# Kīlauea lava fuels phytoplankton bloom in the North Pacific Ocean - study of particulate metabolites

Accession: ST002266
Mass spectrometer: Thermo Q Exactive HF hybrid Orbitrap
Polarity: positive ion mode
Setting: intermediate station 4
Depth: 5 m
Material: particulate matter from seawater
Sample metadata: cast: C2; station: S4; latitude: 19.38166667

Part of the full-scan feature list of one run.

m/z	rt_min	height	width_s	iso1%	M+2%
242.9384	0.91	1.0e5	2	-	-
153.0538	0.92	9.4e5	2	-	-
196.0207	0.92	7.8e5	2	-	-
196.1544	0.92	5.4e5	2	-	-
168.1231	0.92	5.3e5	2	-	-
278.0372	0.92	4.4e5	2	-	-
270.9583	0.92	4.4e5	2	-	-
325.0882	0.92	4.3e5	1	-	-
212.9996	0.92	3.3e5	2	-	-
135.0303	0.92	3.2e5	2	-	-
260.1606	0.92	2.5e5	2	-	-
260.1130	0.92	2.3e5	2	-	-
248.9763	0.92	2.1e5	1	-	-
110.0353	0.92	1.9e5	2	-	-
166.0725	0.92	1.7e5	3	-	-
220.0316	0.92	1.6e5	2	-	-
236.0092	0.92	1.5e5	2	-	-
272.9554	0.92	1.3e5	1	-	-
175.0357	0.92	1.2e5	1	-	-
224.0778	0.92	7.6e4	2	-	-
158.9641	0.92	6.1e4	4	-	-
212.1394	0.92	3.3e5	2	-	-
184.0969	0.92	3.1e5	2	-	-
294.0147	0.92	2.6e5	2	-	-
288.2031	0.92	2.5e5	3	-	-
309.0349	0.92	2.4e5	1	-	-
195.1129	0.92	1.7e5	2	-	-
187.0579	0.92	1.7e5	3	-	-
296.0478	0.92	1.3e5	1	-	-
157.0472	0.92	1.2e5	3	-	-
250.1108	0.92	9.1e4	1	-	-
286.0189	0.92	9.0e4	1	-	-
163.0187	0.92	7.7e4	9	-	-
200.8592	0.92	6.6e4	4	-	-
172.1696	0.93	5.7e5	2	-	-
307.1266	0.93	2.4e5	2	-	-
97.0653	0.93	1.9e5	111	-	-
241.1547	0.93	1.2e5	2	-	-
286.1419	0.93	1.0e5	2	-	-
199.1693	0.93	9.6e4	71	-	-
222.9197	0.93	7.7e4	13	-	-
106.0655	0.93	6.9e4	22	-	-
233.0997	0.93	3.5e5	3	-	-
208.1003	0.93	1.4e5	2	-	-
249.9456	0.93	8.1e4	6	-	-
210.8558	0.93	7.4e4	9	-	-
239.9168	0.93	6.4e4	12	-	-
120.0239	0.94	5.0e5	5	-	-
198.1490	0.94	1.0e5	2	-	-
233.8718	0.94	9.9e4	14	-	-
192.8813	0.94	9.5e4	11	-	-
338.7966	0.94	9.0e4	7	-	-
338.8569	0.94	8.5e4	4	-	-
346.8885	0.94	7.5e4	5	-	-
219.8914	0.94	6.3e4	5	-	-
340.7935	0.94	9.8e4	7	-	-
361.1608	0.94	9.4e4	2	-	-
237.9196	0.94	8.6e4	19	-	-
95.5460	0.94	8.3e4	16	-	-
312.7825	0.94	8.0e4	5	-	-
169.0860	0.94	7.8e4	4	-	-
179.1043	0.94	6.5e4	4	-	-
416.1779	0.95	5.9e5	2	17	-
414.1622	0.95	2.3e5	2	-	-
450.1390	0.95	2.0e5	2	-	-
438.1599	0.95	2.0e5	2	-	-
238.0936	0.95	1.5e5	3	-	-
352.8448	0.95	1.1e5	8	-	-
436.1445	0.95	1.0e5	2	-	-
193.0627	0.95	9.7e4	15	-	-
92.5228	0.95	8.4e4	10	-	-
160.0204	0.95	7.6e4	9	-	-
209.1536	0.95	7.0e4	37	-	-
191.9267	0.95	6.8e4	24	-	-
292.1423	0.95	6.7e4	1	-	-
156.0142	0.95	5.8e4	5	-	-
396.8154	0.95	5.7e4	2	-	-
193.0672	0.96	9.1e4	2	-	-
315.9436	0.96	7.8e4	10	-	-
186.0277	0.96	7.2e4	14	-	-
245.9587	0.96	7.0e4	6	-	-
252.8009	0.96	5.4e4	5	-	-
202.9972	0.96	6.5e5	34	-	-
120.0238	0.96	6.2e5	2	-	-
183.0364	0.96	7.7e4	16	-	-
208.8587	0.96	7.5e4	6	-	-
338.9596	0.96	7.3e4	9	-	-
99.0141	0.96	7.1e4	12	-	-
184.8995	0.96	6.6e4	7	-	-
310.8626	0.96	6.0e4	5	-	-
385.1290	0.96	5.8e4	1	-	-
170.0965	0.96	4.9e4	3	-	-
317.1345	0.97	5.4e5	2	13	-
247.1290	0.97	2.1e5	5	-	-
148.0727	0.97	1.3e5	2	-	-
155.9934	0.97	8.3e4	3	-	-
195.1209	0.97	7.6e4	6	-	-
160.0223	0.97	6.6e4	14	-	-
195.1016	0.97	6.4e4	6	-	-
185.0309	0.97	5.4e4	3	-	-
197.1224	0.97	3.3e5	2	-	-
203.1391	0.97	2.3e5	5	-	-
332.9552	0.97	1.4e5	23	-	-
231.8748	0.97	1.1e5	10	-	-
299.1603	0.97	9.9e4	2	-	-
240.1092	0.97	9.3e4	3	-	-
257.9772	0.97	8.5e4	37	-	-
114.4977	0.97	8.4e4	17	-	-
163.0116	0.97	8.3e4	10	-	-
303.9021	0.97	6.1e4	3	-	-
328.8278	0.97	5.8e4	4	-	-
210.9058	0.97	5.1e4	1	-	-
165.0547	0.98	7.6e5	2	-	-
198.0623	0.98	3.7e5	3	-	-
244.0238	0.98	2.7e5	23	-	-
91.0548	0.98	2.1e5	4	-	-
110.5220	0.98	1.5e5	7	-	-
162.0074	0.98	1.5e5	177	-	-
301.1396	0.98	1.3e5	2	-	-
182.5901	0.98	1.2e5	2	-	-
155.9933	0.98	7.8e4	2	-	-
153.0407	0.98	6.0e4	1	-	-
139.9822	0.98	4.5e4	5	-	-
123.0440	0.98	4.3e5	2	-	-
166.0724	0.98	2.6e5	2	-	-
119.0494	0.98	2.5e5	2	-	-
202.0335	0.98	2.1e5	2	-	-
147.0441	0.98	1.8e5	2	-	-
323.0912	0.98	1.5e5	34	-	-
226.0451	0.98	1.3e5	2	-	-
160.9822	0.98	1.1e5	2	-	-
100.5104	0.98	6.9e4	2	-	-
317.1709	0.99	2.0e5	2	-	-
185.1649	0.99	1.3e5	2	-	-
331.1865	0.99	1.1e5	2	-	-
203.9980	0.99	1.0e5	16	-	-
354.0889	0.99	7.3e4	17	-	-
309.9391	0.99	7.0e4	23	-	-
257.8886	0.99	5.8e4	6	-	-
255.0112	0.99	5.5e4	4	-	-
178.8648	0.99	5.5e4	2	-	-
143.0679	0.99	4.8e5	2	-	-
379.1478	0.99	3.3e5	3	18	-
180.5745	0.99	1.3e5	4	-	-
145.0001	0.99	7.4e4	167	-	-
135.1169	0.99	6.7e4	32	-	-
140.0213	0.99	6.2e4	3	-	-
364.8105	0.99	4.8e4	4	-	-
262.0496	1.00	2.9e5	30	-	-
235.9068	1.00	1.1e5	31	-	-
401.1299	1.00	9.9e4	2	-	-
194.1394	1.00	9.9e4	3	-	-
261.1446	1.00	8.9e4	4	-	-
152.9472	1.00	6.6e4	27	-	-
218.1387	1.00	7.4e5	2	10	-
329.1708	1.00	2.3e5	4	-	-
129.9792	1.00	1.3e5	203	-	-
217.1546	1.00	1.1e5	2	-	-
154.9802	1.00	7.0e4	29	-	-
220.0508	1.00	4.9e4	4	-	-
221.0078	1.01	2.6e5	36	-	-
272.9615	1.01	1.0e5	14	-	-
216.9397	1.01	7.8e4	16	-	-
120.0810	1.01	5.6e4	4	-	-
214.1146	1.01	5.4e4	2	-	-
169.5638	1.01	5.0e4	4	-	-
294.0739	1.01	1.6e5	2	-	-
125.0599	1.01	1.4e5	59	-	-
340.0215	1.01	1.1e5	3	-	-
186.1125	1.01	1.0e5	2	-	-
152.9831	1.01	8.2e4	30	-	-
338.1823	1.01	6.2e4	1	-	-
94.5460	1.02	5.6e5	13	-	-
139.0754	1.02	2.1e5	88	-	-
141.0910	1.02	1.9e5	73	-	-
285.6463	1.02	1.9e5	2	-	-
223.0966	1.02	1.5e5	220	-	-
338.0233	1.02	1.1e5	2	-	-
161.0321	1.02	1.1e5	2	-	-
340.0536	1.02	1.0e5	2	-	-
259.1050	1.02	8.3e4	2	-	-
155.9931	1.02	7.9e4	2	-	-
328.0878	1.02	6.6e4	1	-	-
126.0055	1.02	6.0e4	4	-	-
287.8965	1.02	5.3e4	4	-	-
215.1391	1.02	4.8e4	4	-	-
100.1125	1.02	4.8e5	3	-	-
175.0788	1.02	2.7e5	3	-	-
110.5219	1.02	1.5e5	1	-	-
183.5979	1.02	1.4e5	2	-	-
93.0452	1.02	1.3e5	2	-	-
98.0605	1.02	7.4e4	54	-	-
147.9897	1.02	7.3e4	156	-	-
132.0037	1.02	7.2e4	4	-	-
215.9935	1.02	6.5e4	28	-	-
114.9644	1.02	4.7e4	4	-	-
215.9800	1.02	4.7e4	12	-	-
160.1081	1.03	5.6e5	2	-	-
273.0892	1.03	3.6e5	2	-	-
153.0910	1.03	1.5e5	157	-	-
